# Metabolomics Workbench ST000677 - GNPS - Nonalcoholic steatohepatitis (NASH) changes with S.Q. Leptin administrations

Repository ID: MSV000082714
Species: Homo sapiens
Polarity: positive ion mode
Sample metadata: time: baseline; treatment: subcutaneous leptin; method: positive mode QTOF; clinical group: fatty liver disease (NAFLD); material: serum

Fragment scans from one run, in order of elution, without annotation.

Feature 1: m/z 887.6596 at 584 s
575.503|55
576.507|100
600.509|5
601.521|6
602.520|16
604.538|6
870.728|36

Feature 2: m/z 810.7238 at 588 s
88.113|16
184.073|12
523.472|14
537.455|2
551.504|55
579.537|13
793.692|4
810.726|100

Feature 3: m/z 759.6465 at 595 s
184.073|30
185.076|4
757.196|2
759.643|100

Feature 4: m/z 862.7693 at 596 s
88.112|5
549.485|8
551.504|100
575.500|17
577.518|45
589.479|10
603.532|7
845.726|23

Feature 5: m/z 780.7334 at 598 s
481.426|82
493.425|21
495.441|38
507.442|100
509.455|43
521.456|71
523.469|9
535.472|63
537.485|18
549.487|28
563.504|69
577.518|43
591.530|17
763.674|4
778.230|4

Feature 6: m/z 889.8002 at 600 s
577.519|56
578.523|100
616.496|6
872.743|32

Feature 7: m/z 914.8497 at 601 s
88.113|5
601.518|7
603.533|100
615.497|9
897.755|28

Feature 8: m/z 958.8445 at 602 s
88.112|7
611.507|5
625.511|8
637.522|5
663.459|4
873.691|13
876.713|100
900.715|45
941.763|7

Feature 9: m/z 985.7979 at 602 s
59.063|3
88.113|3
603.555|1
875.707|1
900.715|18
903.677|1
903.722|2
925.720|17
927.730|9
941.690|1
967.989|1
985.808|100

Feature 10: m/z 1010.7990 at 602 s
925.729|100
950.728|9
951.674|4
952.759|7

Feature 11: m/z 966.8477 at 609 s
88.113|11
575.507|3
577.518|24
603.536|1
949.787|4
966.840|100

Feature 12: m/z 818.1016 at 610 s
184.072|100
237.243|19
517.429|38
518.528|43
519.437|38
545.447|39
551.495|20
551.509|78
575.500|40
577.498|30
577.521|78
578.514|20
579.513|20
579.538|50
760.576|69
781.789|23
800.726|24
800.787|47

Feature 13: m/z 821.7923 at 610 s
520.445|5
521.457|30
522.461|48
523.473|59
524.475|86
547.473|66
548.476|100
549.488|24
550.492|47
552.508|7
575.504|50
576.507|92
577.520|11
578.523|26
603.535|6
604.540|17
804.715|10
819.123|5

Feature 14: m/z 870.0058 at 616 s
264.263|100
265.270|56
524.501|24
549.504|24
551.500|44
563.505|24
576.500|33
577.512|58
586.592|21
587.574|25
587.603|91
588.614|87
589.490|33
589.602|25
596.468|25
599.497|59
623.505|34
852.702|65

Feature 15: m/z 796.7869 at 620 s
495.442|15
523.472|100
551.504|72
579.537|11

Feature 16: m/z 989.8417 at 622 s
59.065|5
573.518|3
575.513|3
855.749|4
904.729|6
904.761|8
929.716|53
929.851|2
930.706|3
930.757|4
931.772|5
971.876|7
972.796|3
989.841|100

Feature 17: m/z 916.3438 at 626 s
610.875|12
611.880|82
612.887|75
613.892|41
614.895|5
916.342|100

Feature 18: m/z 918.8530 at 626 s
612.887|11
613.893|100
614.897|46
615.901|4
918.854|12

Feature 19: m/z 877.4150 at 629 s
574.497|5
575.501|23
576.508|67
577.513|98
578.522|82
579.526|80
580.532|25
601.516|19
602.524|70
603.527|100
604.533|37
605.543|11
606.546|4
859.768|15
860.771|9

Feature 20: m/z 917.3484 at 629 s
611.881|13
612.887|82
613.894|60
614.898|8
917.349|100

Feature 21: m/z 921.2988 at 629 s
612.891|7
613.891|20
614.893|61
615.901|100
616.900|88

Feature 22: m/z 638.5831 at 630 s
369.351|100
621.318|7
638.584|18

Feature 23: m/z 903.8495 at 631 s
577.518|8
578.520|18
579.525|24
580.528|17
600.508|13
601.513|34
602.522|66
603.528|100
604.532|99
605.544|60
606.546|57
607.556|13
608.561|10
628.533|14
629.543|28
630.547|28
868.772|13
886.787|71

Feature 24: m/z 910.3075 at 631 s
577.516|2
604.828|3
605.832|2
606.847|12
606.879|2
607.848|11
608.859|9
609.862|9
610.877|5
611.887|7
612.895|3
625.521|2
627.530|4
628.537|2
892.774|2
892.812|2
905.761|16
910.300|100

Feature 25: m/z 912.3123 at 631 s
264.264|4
287.235|3
579.542|3
591.537|26
607.854|14
608.857|19
609.865|14
610.875|10
611.510|3
611.880|8
612.886|5
613.524|7
614.620|5
625.522|8
639.536|2
894.864|35
895.779|12
912.321|100

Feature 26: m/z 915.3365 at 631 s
601.521|2
609.864|2
610.872|27
611.880|30
612.887|17
613.892|6
615.532|3
617.549|2
632.635|2
634.650|3
896.878|5
915.339|100

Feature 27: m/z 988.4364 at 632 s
88.114|10
551.491|1
600.607|1
603.547|1
830.737|2
830.759|1
841.753|1
882.904|1
883.892|3
900.896|2
905.764|1
906.753|12
906.777|2
906.795|5
907.568|2
930.758|2
970.884|1
988.433|100

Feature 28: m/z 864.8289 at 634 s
549.492|35
563.502|31
564.506|66
565.513|97
566.525|31
567.527|31
576.507|32
577.513|57
578.524|41
579.527|43
589.520|16
590.520|64
591.529|100
592.538|10
593.550|22
604.537|19
605.542|25
619.566|11

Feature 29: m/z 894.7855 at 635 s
88.113|100
551.499|9
552.509|9
577.523|13
578.525|20
834.771|4

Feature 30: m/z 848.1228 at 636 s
547.471|9
548.482|22
549.486|66
551.466|13
551.483|9
551.514|18
573.472|9
574.493|23
575.502|100
576.501|36
577.508|9
577.528|35
577.552|9
602.518|19

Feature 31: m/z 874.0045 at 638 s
552.498|20
573.487|30
574.478|50
575.502|59
576.502|67
576.534|22
576.608|23
577.516|33
578.525|44
599.500|40
600.505|90
601.520|51
602.499|20
602.535|49
616.644|28
617.626|19
856.757|100
856.855|43

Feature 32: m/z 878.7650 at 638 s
575.503|7
576.508|21
577.516|63
578.521|100
579.524|95
580.537|18
581.540|17
603.535|37
604.537|80
605.540|79
606.555|5
607.557|6
861.784|16
876.005|5

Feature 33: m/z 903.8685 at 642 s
576.508|4
577.520|6
578.523|11
580.538|6
601.520|42
602.523|66
603.534|72
604.538|100
605.551|38
606.553|60
629.551|9
630.555|19
868.786|5
886.798|30
900.936|6

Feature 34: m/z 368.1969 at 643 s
88.113|100
89.116|48
90.120|10
147.116|7
149.130|5
161.132|5
189.164|5
215.180|6
217.196|4
229.188|5
233.217|7
243.208|4
247.244|6
255.213|4
259.235|7
287.275|13
323.313|8
351.249|9

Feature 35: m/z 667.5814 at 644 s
161.133|4
369.352|81
370.356|100

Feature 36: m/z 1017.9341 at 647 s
369.352|22
551.487|2
577.520|2
579.538|5
603.531|3
605.546|3
737.677|2
859.757|3
883.747|10
883.782|19
883.813|3
933.845|3
935.804|2
957.716|3
957.750|2
959.772|3
959.815|4
1017.934|100

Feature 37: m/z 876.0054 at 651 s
551.495|6
574.497|4
575.502|41
576.504|77
577.518|38
578.521|62
579.541|7
601.517|30
602.516|100
603.531|8
604.542|11
858.742|6
858.768|8

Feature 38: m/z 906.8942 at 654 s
577.520|46
579.526|4
603.535|16
604.539|55
605.544|77
606.555|69
607.560|100
608.568|13
609.573|13
632.568|7
633.581|43
889.811|7

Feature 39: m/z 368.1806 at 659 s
88.113|100
89.116|37
90.121|7
368.180|5

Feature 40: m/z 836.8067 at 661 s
184.073|3
537.525|51
551.515|4
563.542|76
565.557|11
577.519|14
591.557|5
819.787|14
836.798|100

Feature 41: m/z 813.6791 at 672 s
184.072|14
811.019|2
813.678|100

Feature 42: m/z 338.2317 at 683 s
59.063|100
60.083|51
83.082|6
88.115|19
104.987|5
109.101|5
149.022|19
149.135|9
170.154|5
205.086|7
256.260|11
260.939|8
279.158|12
303.149|8
321.193|25
321.235|8
321.303|10
321.316|24

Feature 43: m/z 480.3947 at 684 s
88.112|65
89.116|28
90.120|4
167.993|17
462.230|3
462.253|13
480.394|100

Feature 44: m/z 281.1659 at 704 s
149.023|56
150.026|80
151.028|100
206.089|8
207.091|19
281.166|24

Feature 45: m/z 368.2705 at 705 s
88.112|100
89.116|45
90.118|7
199.966|4
323.313|4
368.269|62

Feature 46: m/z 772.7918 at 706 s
184.076|3
279.232|4
475.524|34
492.551|5
643.633|3
755.765|64
772.793|100

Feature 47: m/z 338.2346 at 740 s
59.062|100
60.065|17
60.082|38
88.113|6
149.022|10
279.158|10
280.097|5
303.179|5
303.305|10
321.314|9
